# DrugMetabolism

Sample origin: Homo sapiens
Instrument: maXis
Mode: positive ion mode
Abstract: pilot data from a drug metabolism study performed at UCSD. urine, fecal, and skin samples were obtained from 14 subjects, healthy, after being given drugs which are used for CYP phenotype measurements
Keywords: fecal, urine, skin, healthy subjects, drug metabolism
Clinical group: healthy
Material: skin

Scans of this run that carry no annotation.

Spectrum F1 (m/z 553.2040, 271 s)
89.057 Th, 3
149.056 Th, 14
150.061 Th, 3
151.078 Th, 2
166.090 Th, 2
193.086 Th, 5
245.142 Th, 2
311.195 Th, 2
333.094 Th, 3
334.100 Th, 4
537.350 Th, 2
550.354 Th, 4
550.622 Th, 3
551.276 Th, 2
551.331 Th, 5
551.356 Th, 6
551.569 Th, 4
553.205 Th, 100

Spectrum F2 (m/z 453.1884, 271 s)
106.074 Th, 4
123.114 Th, 5
147.109 Th, 4
183.098 Th, 4
191.108 Th, 4
231.147 Th, 4
234.159 Th, 5
267.174 Th, 5
300.203 Th, 4
307.191 Th, 5
309.223 Th, 4
315.161 Th, 5
317.193 Th, 5
331.158 Th, 4
451.178 Th, 5
451.260 Th, 6
451.305 Th, 14
453.188 Th, 100

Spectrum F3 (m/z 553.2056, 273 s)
87.041 Th, 2
106.047 Th, 5
133.083 Th, 2
177.109 Th, 2
193.087 Th, 1
203.122 Th, 1
333.096 Th, 5
388.306 Th, 9
389.307 Th, 2
431.169 Th, 5
432.165 Th, 2
537.352 Th, 2
550.335 Th, 2
550.385 Th, 1
551.319 Th, 18
551.419 Th, 2
551.661 Th, 13
553.204 Th, 100

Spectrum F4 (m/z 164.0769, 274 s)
105.030 Th, 100
106.034 Th, 9
164.077 Th, 34

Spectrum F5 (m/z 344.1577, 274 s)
105.030 Th, 12
163.074 Th, 100
164.077 Th, 11

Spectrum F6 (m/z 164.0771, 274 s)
105.030 Th, 100
106.034 Th, 12
164.078 Th, 31

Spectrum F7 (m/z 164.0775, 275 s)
105.030 Th, 100
106.033 Th, 9
164.077 Th, 37

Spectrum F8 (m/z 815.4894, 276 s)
121.064 Th, 1
131.068 Th, 1
133.084 Th, 6
147.080 Th, 1
163.074 Th, 1
177.110 Th, 3
190.118 Th, 1
221.137 Th, 1
265.164 Th, 1
291.233 Th, 2
309.196 Th, 1
451.227 Th, 1
473.292 Th, 1
812.478 Th, 4
813.008 Th, 10
813.453 Th, 2
813.510 Th, 12
815.486 Th, 100

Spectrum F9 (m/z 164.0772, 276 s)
105.030 Th, 100
106.034 Th, 13
164.077 Th, 46

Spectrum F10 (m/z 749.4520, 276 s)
89.056 Th, 5
121.063 Th, 1
124.077 Th, 1
131.068 Th, 2
133.084 Th, 10
165.090 Th, 2
177.112 Th, 6
199.123 Th, 2
221.139 Th, 3
243.151 Th, 2
247.208 Th, 2
265.164 Th, 2
291.232 Th, 4
707.289 Th, 2
746.436 Th, 3
746.967 Th, 13
747.468 Th, 15
749.448 Th, 100

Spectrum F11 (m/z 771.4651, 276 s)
87.039 Th, 3
89.055 Th, 5
117.087 Th, 2
133.083 Th, 7
155.097 Th, 2
166.090 Th, 2
175.090 Th, 1
177.110 Th, 5
221.136 Th, 2
232.131 Th, 2
243.153 Th, 2
247.211 Th, 2
291.231 Th, 3
427.106 Th, 2
768.449 Th, 3
768.981 Th, 13
769.479 Th, 11
771.459 Th, 100

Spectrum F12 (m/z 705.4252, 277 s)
365.136 Th, 100
366.140 Th, 18
705.421 Th, 19

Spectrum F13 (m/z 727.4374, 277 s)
89.056 Th, 3
127.145 Th, 1
133.083 Th, 5
166.088 Th, 2
177.111 Th, 3
188.105 Th, 1
199.123 Th, 1
210.114 Th, 1
221.137 Th, 2
243.149 Th, 1
247.208 Th, 1
291.231 Th, 3
469.356 Th, 3
716.437 Th, 1
724.431 Th, 3
724.956 Th, 13
725.457 Th, 8
727.434 Th, 100

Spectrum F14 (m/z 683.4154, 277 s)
89.055 Th, 5
133.083 Th, 8
155.099 Th, 2
165.089 Th, 1
177.111 Th, 7
188.100 Th, 1
199.126 Th, 3
221.137 Th, 3
243.154 Th, 2
247.205 Th, 3
265.162 Th, 1
291.229 Th, 3
365.136 Th, 6
366.138 Th, 6
680.398 Th, 2
680.928 Th, 8
681.431 Th, 6
683.408 Th, 100

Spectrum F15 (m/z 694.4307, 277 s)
87.040 Th, 28
89.055 Th, 58
133.084 Th, 78
144.075 Th, 48
166.087 Th, 55
177.111 Th, 84
188.103 Th, 41
210.116 Th, 37
232.129 Th, 40
254.142 Th, 29
291.229 Th, 63
333.217 Th, 28
355.228 Th, 31
451.232 Th, 35
495.256 Th, 35
691.399 Th, 100
691.899 Th, 78
692.407 Th, 38

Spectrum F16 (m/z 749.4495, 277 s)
89.055 Th, 3
102.065 Th, 2
133.084 Th, 4
144.075 Th, 2
166.086 Th, 2
177.113 Th, 5
188.100 Th, 2
210.111 Th, 2
221.140 Th, 2
234.148 Th, 1
243.151 Th, 2
291.229 Th, 2
407.207 Th, 2
451.235 Th, 2
746.446 Th, 3
746.967 Th, 14
747.470 Th, 10
749.447 Th, 100

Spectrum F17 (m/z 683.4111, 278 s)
89.056 Th, 2
133.084 Th, 5
155.098 Th, 1
177.110 Th, 5
199.125 Th, 3
221.140 Th, 2
243.148 Th, 2
247.202 Th, 2
291.234 Th, 2
337.106 Th, 1
338.107 Th, 2
365.135 Th, 5
366.139 Th, 5
672.420 Th, 2
680.398 Th, 2
680.930 Th, 7
681.433 Th, 7
683.409 Th, 100

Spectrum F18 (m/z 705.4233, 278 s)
365.136 Th, 100
366.140 Th, 21
702.943 Th, 8
703.444 Th, 7
705.422 Th, 80

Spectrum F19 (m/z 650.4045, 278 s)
89.055 Th, 63
133.084 Th, 100
144.074 Th, 39
166.089 Th, 39
177.111 Th, 57
184.072 Th, 78
188.103 Th, 54
210.114 Th, 39
247.205 Th, 42
254.139 Th, 35
291.232 Th, 37
337.105 Th, 100
365.130 Th, 32
407.203 Th, 33
646.877 Th, 31
647.374 Th, 75
647.872 Th, 51
648.371 Th, 38

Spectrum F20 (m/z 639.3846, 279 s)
89.056 Th, 3
121.063 Th, 1
133.083 Th, 5
155.098 Th, 2
166.086 Th, 1
177.111 Th, 3
199.124 Th, 1
221.138 Th, 3
243.154 Th, 1
247.205 Th, 1
265.165 Th, 1
291.235 Th, 1
628.390 Th, 2
628.892 Th, 1
636.370 Th, 2
636.907 Th, 8
637.403 Th, 7
639.383 Th, 100

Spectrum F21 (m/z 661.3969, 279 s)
89.055 Th, 2
133.083 Th, 3
166.087 Th, 1
177.109 Th, 5
188.102 Th, 1
199.127 Th, 2
265.166 Th, 2
270.145 Th, 1
291.231 Th, 2
365.136 Th, 8
366.144 Th, 1
495.258 Th, 1
650.915 Th, 1
658.383 Th, 4
658.718 Th, 2
658.921 Th, 8
659.419 Th, 10
661.395 Th, 100

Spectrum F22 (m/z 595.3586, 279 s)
85.096 Th, 2
89.055 Th, 2
131.068 Th, 1
133.084 Th, 7
155.097 Th, 2
165.090 Th, 1
166.092 Th, 1
177.110 Th, 5
199.125 Th, 2
221.139 Th, 3
247.205 Th, 2
291.232 Th, 1
292.237 Th, 1
584.364 Th, 2
592.346 Th, 3
592.873 Th, 4
593.376 Th, 4
595.356 Th, 100

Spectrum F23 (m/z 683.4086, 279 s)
85.097 Th, 2
89.056 Th, 4
133.084 Th, 3
155.098 Th, 2
165.088 Th, 2
177.111 Th, 3
188.103 Th, 2
221.136 Th, 2
265.166 Th, 1
291.232 Th, 2
337.104 Th, 4
338.110 Th, 2
365.139 Th, 10
366.140 Th, 9
680.400 Th, 4
680.933 Th, 8
681.427 Th, 11
683.409 Th, 100

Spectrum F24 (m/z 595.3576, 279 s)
89.056 Th, 3
121.061 Th, 1
124.079 Th, 1
133.083 Th, 5
155.099 Th, 2
165.091 Th, 2
166.091 Th, 1
177.111 Th, 3
199.126 Th, 1
221.137 Th, 2
247.205 Th, 1
291.231 Th, 2
584.363 Th, 2
584.871 Th, 2
592.349 Th, 3
592.876 Th, 7
593.383 Th, 5
595.356 Th, 100

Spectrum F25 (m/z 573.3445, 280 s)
89.056 Th, 4
133.082 Th, 7
155.098 Th, 2
165.089 Th, 2
177.109 Th, 4
199.125 Th, 1
221.138 Th, 3
243.151 Th, 1
247.205 Th, 2
276.154 Th, 1
291.231 Th, 2
562.354 Th, 2
562.855 Th, 2
570.332 Th, 4
570.866 Th, 3
571.000 Th, 1
571.346 Th, 4
573.343 Th, 100

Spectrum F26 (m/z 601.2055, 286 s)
89.055 Th, 1
133.084 Th, 1
155.100 Th, 1
177.108 Th, 1
233.079 Th, 4
265.175 Th, 1
337.101 Th, 1
381.093 Th, 5
382.098 Th, 1
383.096 Th, 1
479.166 Th, 3
480.167 Th, 3
583.437 Th, 1
598.323 Th, 1
598.381 Th, 1
599.354 Th, 1
599.406 Th, 1
601.204 Th, 100

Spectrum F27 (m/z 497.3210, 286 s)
85.098 Th, 2
89.054 Th, 4
97.096 Th, 1
99.112 Th, 1
133.083 Th, 7
134.088 Th, 1
155.097 Th, 1
166.092 Th, 1
177.112 Th, 3
327.202 Th, 2
395.228 Th, 1
486.328 Th, 1
486.827 Th, 1
494.313 Th, 4
494.815 Th, 4
495.328 Th, 3
495.393 Th, 2
497.320 Th, 100

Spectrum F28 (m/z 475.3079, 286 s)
473.346 Th, 100
475.307 Th, 59

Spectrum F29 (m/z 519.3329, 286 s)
517.371 Th, 100
519.334 Th, 60

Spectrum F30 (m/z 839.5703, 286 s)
523.327 Th, 1
835.615 Th, 1
836.624 Th, 1
837.493 Th, 1
837.562 Th, 1
838.009 Th, 1
839.569 Th, 100

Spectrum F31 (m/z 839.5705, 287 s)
835.615 Th, 2
836.620 Th, 1
837.504 Th, 1
837.550 Th, 1
839.570 Th, 100

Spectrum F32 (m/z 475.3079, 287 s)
473.345 Th, 100
475.306 Th, 88

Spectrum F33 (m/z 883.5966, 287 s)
133.081 Th, 1
879.545 Th, 1
879.647 Th, 2
881.574 Th, 1
881.646 Th, 1
883.595 Th, 100

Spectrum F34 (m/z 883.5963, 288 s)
879.652 Th, 2
880.645 Th, 2
881.469 Th, 1
881.552 Th, 1
883.596 Th, 100

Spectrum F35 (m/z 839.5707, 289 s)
177.111 Th, 1
835.617 Th, 1
836.622 Th, 1
839.570 Th, 100

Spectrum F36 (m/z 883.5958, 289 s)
862.619 Th, 1
879.645 Th, 2
880.645 Th, 1
881.539 Th, 1
881.583 Th, 1
883.596 Th, 100

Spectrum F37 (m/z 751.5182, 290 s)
749.440 Th, 1
751.518 Th, 100

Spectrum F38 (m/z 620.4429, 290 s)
475.993 Th, 2
477.987 Th, 2
540.005 Th, 6
558.014 Th, 2
620.442 Th, 100

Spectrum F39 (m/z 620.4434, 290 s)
477.989 Th, 2
540.007 Th, 5
558.011 Th, 1
620.443 Th, 100

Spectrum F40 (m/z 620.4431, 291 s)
540.004 Th, 3
620.443 Th, 100

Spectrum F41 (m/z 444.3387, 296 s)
315.099 Th, 4
333.109 Th, 2
389.170 Th, 8
444.339 Th, 100

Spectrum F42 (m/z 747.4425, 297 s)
445.233 Th, 100
446.238 Th, 30
447.242 Th, 4

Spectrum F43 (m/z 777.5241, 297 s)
355.283 Th, 72
356.286 Th, 14
445.234 Th, 100
446.237 Th, 23

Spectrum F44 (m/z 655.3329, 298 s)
85.095 Th, 2
89.055 Th, 3
113.127 Th, 2
133.083 Th, 4
175.094 Th, 2
177.109 Th, 6
179.117 Th, 1
337.103 Th, 3
338.107 Th, 3
355.283 Th, 7
445.235 Th, 1
459.282 Th, 3
641.498 Th, 3
652.393 Th, 2
652.444 Th, 3
653.377 Th, 2
653.409 Th, 2
655.335 Th, 100

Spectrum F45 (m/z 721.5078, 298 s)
151.115 Th, 1
193.090 Th, 1
215.013 Th, 1
281.238 Th, 1
299.265 Th, 1
311.253 Th, 1
355.285 Th, 1
384.733 Th, 1
385.183 Th, 1
691.573 Th, 1
717.433 Th, 1
718.454 Th, 1
718.505 Th, 1
718.556 Th, 1
719.432 Th, 2
719.469 Th, 3
719.562 Th, 1
721.506 Th, 100

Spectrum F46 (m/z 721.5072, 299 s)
213.114 Th, 1
270.100 Th, 1
392.258 Th, 1
443.165 Th, 1
469.358 Th, 1
588.279 Th, 1
683.134 Th, 1
701.385 Th, 1
701.544 Th, 1
717.486 Th, 1
718.012 Th, 1
718.450 Th, 1
719.428 Th, 4
719.504 Th, 1
721.508 Th, 100

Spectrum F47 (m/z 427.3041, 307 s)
157.094 Th, 5
159.114 Th, 5
195.062 Th, 4
197.081 Th, 4
225.077 Th, 13
243.085 Th, 4
281.144 Th, 4
309.277 Th, 20
311.303 Th, 3
383.364 Th, 5
393.352 Th, 6
394.354 Th, 3
409.315 Th, 6
411.360 Th, 8
425.275 Th, 5
425.331 Th, 4
425.356 Th, 4
427.304 Th, 100

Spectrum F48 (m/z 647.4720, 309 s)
110.066 Th, 1
143.105 Th, 2
212.168 Th, 1
222.092 Th, 1
313.200 Th, 2
337.106 Th, 31
338.107 Th, 4
378.264 Th, 1
489.318 Th, 2
574.411 Th, 1
589.430 Th, 1
609.440 Th, 1
626.426 Th, 1
644.434 Th, 3
645.404 Th, 7
645.459 Th, 6
647.469 Th, 100

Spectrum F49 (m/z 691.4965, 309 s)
110.103 Th, 1
125.092 Th, 2
157.078 Th, 1
171.101 Th, 2
227.129 Th, 1
320.197 Th, 2
337.102 Th, 4
365.135 Th, 2
405.302 Th, 2
415.246 Th, 2
510.416 Th, 2
546.339 Th, 2
688.407 Th, 2
688.475 Th, 4
689.181 Th, 1
689.425 Th, 6
689.469 Th, 3
691.497 Th, 100

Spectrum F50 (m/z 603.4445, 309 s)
191.102 Th, 1
197.118 Th, 2
213.166 Th, 1
245.233 Th, 1
249.148 Th, 1
306.141 Th, 1
333.137 Th, 1
349.292 Th, 1
384.772 Th, 1
425.395 Th, 1
427.350 Th, 2
445.377 Th, 3
600.288 Th, 1
600.405 Th, 2
601.298 Th, 2
601.372 Th, 4
601.427 Th, 4
603.443 Th, 100

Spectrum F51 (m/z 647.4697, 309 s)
95.080 Th, 1
143.107 Th, 1
219.211 Th, 2
221.072 Th, 1
271.134 Th, 1
337.105 Th, 20
338.109 Th, 3
346.194 Th, 1
519.326 Th, 1
565.386 Th, 1
643.448 Th, 1
644.410 Th, 1
644.441 Th, 1
644.894 Th, 2
645.213 Th, 1
645.403 Th, 6
645.449 Th, 4
647.468 Th, 100

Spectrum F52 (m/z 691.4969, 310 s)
149.095 Th, 3
177.106 Th, 2
206.085 Th, 2
227.132 Th, 3
331.231 Th, 2
337.102 Th, 6
365.128 Th, 2
421.236 Th, 2
433.314 Th, 2
467.171 Th, 2
510.405 Th, 3
511.430 Th, 2
519.341 Th, 2
688.415 Th, 3
688.460 Th, 4
689.422 Th, 13
689.481 Th, 8
691.495 Th, 100

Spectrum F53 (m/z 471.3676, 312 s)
95.080 Th, 1
96.046 Th, 1
125.090 Th, 2
135.112 Th, 1
147.113 Th, 1
174.122 Th, 1
247.223 Th, 1
283.243 Th, 1
313.217 Th, 1
321.234 Th, 1
379.258 Th, 1
395.320 Th, 1
451.319 Th, 2
453.341 Th, 1
469.296 Th, 2
469.342 Th, 5
469.472 Th, 1
471.364 Th, 100

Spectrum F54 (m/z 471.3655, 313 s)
135.115 Th, 1
149.130 Th, 1
153.124 Th, 1
161.135 Th, 1
183.061 Th, 1
201.159 Th, 2
317.158 Th, 1
331.218 Th, 1
395.249 Th, 1
397.284 Th, 1
398.310 Th, 1
437.342 Th, 2
453.337 Th, 3
455.347 Th, 5
468.334 Th, 1
468.805 Th, 1
469.353 Th, 4
471.365 Th, 100

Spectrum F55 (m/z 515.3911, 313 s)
133.097 Th, 2
151.116 Th, 1
223.134 Th, 1
249.146 Th, 1
260.132 Th, 1
264.240 Th, 1
293.140 Th, 1
294.259 Th, 1
344.131 Th, 1
397.271 Th, 6
398.274 Th, 2
398.765 Th, 1
419.241 Th, 1
455.314 Th, 2
497.356 Th, 1
512.257 Th, 2
513.361 Th, 12
515.392 Th, 100

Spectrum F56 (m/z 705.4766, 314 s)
198.105 Th, 2
284.323 Th, 2
337.098 Th, 4
349.274 Th, 3
365.090 Th, 2
365.136 Th, 11
366.147 Th, 2
388.210 Th, 2
476.356 Th, 2
505.349 Th, 2
517.347 Th, 2
605.372 Th, 3
605.403 Th, 2
685.405 Th, 2
701.437 Th, 2
702.489 Th, 7
703.464 Th, 12
705.476 Th, 100

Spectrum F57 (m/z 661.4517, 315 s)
177.107 Th, 2
223.134 Th, 2
228.153 Th, 1
233.078 Th, 2
237.109 Th, 2
337.106 Th, 5
349.199 Th, 2
349.268 Th, 2
469.389 Th, 2
590.375 Th, 2
599.094 Th, 2
641.495 Th, 2
657.451 Th, 2
658.377 Th, 2
658.449 Th, 5
659.409 Th, 4
659.451 Th, 6
661.450 Th, 100

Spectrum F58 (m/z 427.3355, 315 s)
85.095 Th, 5
90.058 Th, 2
97.099 Th, 3
133.086 Th, 2
173.127 Th, 3
181.154 Th, 2
213.162 Th, 3
315.269 Th, 3
336.715 Th, 2
349.318 Th, 3
353.322 Th, 3
381.306 Th, 4
382.321 Th, 4
393.358 Th, 4
411.362 Th, 19
425.315 Th, 3
425.357 Th, 2
427.338 Th, 100

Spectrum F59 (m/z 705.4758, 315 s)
177.117 Th, 2
234.090 Th, 2
344.759 Th, 2
365.138 Th, 11
366.142 Th, 2
375.221 Th, 2
389.268 Th, 2
464.172 Th, 2
482.437 Th, 2
493.333 Th, 2
517.352 Th, 2
651.453 Th, 2
701.484 Th, 3
702.399 Th, 3
702.476 Th, 8
703.438 Th, 12
703.781 Th, 3
705.471 Th, 100

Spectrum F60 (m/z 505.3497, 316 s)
79.047 Th, 2
173.129 Th, 2
183.098 Th, 2
219.117 Th, 3
225.107 Th, 3
265.142 Th, 2
269.261 Th, 2
283.266 Th, 2
307.304 Th, 2
391.227 Th, 3
489.366 Th, 2
491.320 Th, 3
502.376 Th, 12
503.300 Th, 4
503.341 Th, 7
503.385 Th, 7
503.836 Th, 4
505.351 Th, 100

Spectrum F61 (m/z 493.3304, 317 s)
99.112 Th, 5
155.107 Th, 5
185.129 Th, 6
187.027 Th, 5
203.146 Th, 5
213.099 Th, 5
377.277 Th, 7
385.138 Th, 5
413.325 Th, 18
441.209 Th, 6
449.296 Th, 11
450.305 Th, 5
456.367 Th, 5
490.866 Th, 8
491.175 Th, 6
491.259 Th, 6
491.336 Th, 20
493.329 Th, 100

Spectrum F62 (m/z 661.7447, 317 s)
133.084 Th, 7
184.084 Th, 4
190.126 Th, 4
254.144 Th, 4
309.283 Th, 4
337.100 Th, 11
449.315 Th, 6
453.332 Th, 4
560.412 Th, 5
564.650 Th, 4
602.326 Th, 4
658.450 Th, 35
659.308 Th, 9
659.427 Th, 31
659.609 Th, 4
659.898 Th, 8
660.085 Th, 9
661.741 Th, 100

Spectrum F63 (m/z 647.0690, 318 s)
89.055 Th, 5
166.091 Th, 5
187.052 Th, 5
188.101 Th, 4
221.114 Th, 11
267.152 Th, 4
335.183 Th, 6
337.105 Th, 31
351.217 Th, 4
457.244 Th, 4
472.258 Th, 4
499.364 Th, 5
643.437 Th, 56
644.437 Th, 36
645.066 Th, 5
645.223 Th, 5
645.431 Th, 19
647.068 Th, 100

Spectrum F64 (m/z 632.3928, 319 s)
89.061 Th, 4
133.085 Th, 5
217.190 Th, 5
221.118 Th, 4
254.141 Th, 5
300.225 Th, 5
337.104 Th, 4
367.394 Th, 3
512.953 Th, 5
581.241 Th, 4
625.404 Th, 6
629.413 Th, 5
629.469 Th, 7
630.401 Th, 11
630.451 Th, 6
630.720 Th, 6
630.773 Th, 4
632.393 Th, 100

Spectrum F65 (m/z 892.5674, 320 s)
133.082 Th, 4
144.077 Th, 2
173.139 Th, 2
227.130 Th, 3
244.132 Th, 2
322.249 Th, 2
344.765 Th, 2
423.228 Th, 2
425.252 Th, 2
558.292 Th, 2
870.587 Th, 2
888.110 Th, 2
888.220 Th, 2
888.616 Th, 3
889.571 Th, 6
890.076 Th, 11
890.593 Th, 9
892.564 Th, 100

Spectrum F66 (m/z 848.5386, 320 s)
89.055 Th, 1
131.068 Th, 1
133.082 Th, 1
155.096 Th, 1
166.085 Th, 1
177.117 Th, 1
221.139 Th, 1
309.194 Th, 1
323.356 Th, 1
503.289 Th, 1
601.305 Th, 1
844.512 Th, 1
845.479 Th, 1
845.581 Th, 2
845.649 Th, 1
846.057 Th, 11
846.564 Th, 10
848.539 Th, 100

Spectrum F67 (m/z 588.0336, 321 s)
89.056 Th, 4
133.081 Th, 4
177.113 Th, 2
188.104 Th, 6
192.110 Th, 3
199.124 Th, 2
227.169 Th, 2
232.132 Th, 2
254.143 Th, 3
265.113 Th, 4
291.161 Th, 2
329.209 Th, 3
411.362 Th, 5
585.436 Th, 7
585.492 Th, 3
586.378 Th, 6
586.434 Th, 3
588.033 Th, 100

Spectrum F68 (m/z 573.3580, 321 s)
89.055 Th, 4
124.078 Th, 2
133.083 Th, 6
144.078 Th, 5
166.088 Th, 3
177.112 Th, 3
188.103 Th, 2
210.122 Th, 3
232.136 Th, 3
337.109 Th, 3
344.252 Th, 3
566.032 Th, 2
566.073 Th, 2
570.368 Th, 3
570.405 Th, 8
571.394 Th, 9
571.708 Th, 3
573.358 Th, 100

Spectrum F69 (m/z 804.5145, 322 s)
89.057 Th, 1
133.086 Th, 3
166.083 Th, 1
177.111 Th, 1
221.138 Th, 1
283.262 Th, 1
311.253 Th, 1
319.184 Th, 1
545.371 Th, 1
786.082 Th, 1
794.019 Th, 1
800.532 Th, 1
801.529 Th, 1
802.034 Th, 8
802.133 Th, 1
802.535 Th, 8
802.623 Th, 1
804.513 Th, 100

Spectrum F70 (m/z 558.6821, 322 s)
89.054 Th, 2
133.085 Th, 4
134.087 Th, 2
166.089 Th, 3
175.093 Th, 2
188.104 Th, 2
210.115 Th, 2
232.127 Th, 2
313.311 Th, 1
419.223 Th, 1
521.372 Th, 1
551.352 Th, 2
551.694 Th, 2
555.368 Th, 3
555.393 Th, 5
556.352 Th, 2
556.390 Th, 4
558.682 Th, 100

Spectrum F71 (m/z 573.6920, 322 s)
95.082 Th, 3
111.071 Th, 3
117.088 Th, 3
144.075 Th, 4
207.139 Th, 3
209.153 Th, 3
235.797 Th, 4
333.186 Th, 4
417.272 Th, 4
491.301 Th, 4
556.685 Th, 3
566.029 Th, 4
570.351 Th, 7
570.419 Th, 4
571.351 Th, 6
571.398 Th, 11
571.702 Th, 6
573.690 Th, 100

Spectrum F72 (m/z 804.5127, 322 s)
89.056 Th, 1
133.083 Th, 1
144.070 Th, 1
166.088 Th, 1
177.111 Th, 1
188.103 Th, 1
199.129 Th, 1
221.135 Th, 1
283.181 Th, 1
283.267 Th, 1
397.255 Th, 1
760.994 Th, 1
793.511 Th, 1
801.522 Th, 1
802.032 Th, 10
802.537 Th, 10
802.716 Th, 1
804.512 Th, 100

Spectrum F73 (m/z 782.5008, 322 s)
89.055 Th, 2
133.083 Th, 2
155.096 Th, 1
166.089 Th, 1
177.112 Th, 2
177.167 Th, 1
188.102 Th, 1
221.139 Th, 2
283.265 Th, 1
337.104 Th, 2
344.252 Th, 1
353.203 Th, 1
771.507 Th, 1
772.507 Th, 1
778.578 Th, 1
780.019 Th, 6
780.526 Th, 8
782.499 Th, 100

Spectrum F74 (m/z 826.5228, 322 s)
166.091 Th, 2
177.112 Th, 2
221.140 Th, 1
232.132 Th, 3
347.252 Th, 2
425.327 Th, 2
432.299 Th, 1
509.342 Th, 2
658.378 Th, 1
760.989 Th, 2
782.512 Th, 2
794.013 Th, 2
815.539 Th, 1
823.441 Th, 1
823.556 Th, 4
824.047 Th, 9
824.555 Th, 10
826.524 Th, 100
